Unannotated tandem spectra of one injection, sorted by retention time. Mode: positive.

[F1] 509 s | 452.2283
107.085, 501
269.154, 366
297.149, 482
315.160, 385
325.143, 464
343.154, 470
357.170, 850
375.180, 658
385.163, 742
389.197, 388
403.175, 999
417.185, 756
417.230, 483
435.200, 816

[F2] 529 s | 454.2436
95.086, 383
107.086, 356
121.101, 339
133.101, 349
184.074, 999
299.164, 361
327.159, 488
345.170, 498
359.186, 566
387.181, 647
405.152, 369
405.195, 782
419.207, 625
437.221, 432

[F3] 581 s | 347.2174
95.086, 549
107.086, 778
109.101, 532
119.086, 580
121.101, 569
133.101, 565
157.101, 524
227.143, 575
255.139, 614
269.154, 630
287.164, 988
315.159, 999
329.174, 652
347.222, 804

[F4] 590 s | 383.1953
85.065, 659
93.070, 566
95.086, 697
107.086, 999
109.065, 523
109.101, 770
119.086, 702
121.101, 708
123.080, 517
133.101, 620
135.081, 536
149.096, 566
157.101, 494
234.121, 724

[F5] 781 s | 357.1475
90.977, 219
152.886, 27
168.919, 68
183.175, 32
220.935, 96
240.232, 999
254.211, 65
288.923, 46
310.903, 70
313.713, 61
313.745, 67
357.147, 415

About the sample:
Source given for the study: Ocean Environmental Samples
Acquired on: Q Exactive
Method: Q Exactive
Setting: ocean, CCE P2107 cruise
Data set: 220420 CCEP2107JA EnvMetabOrbi
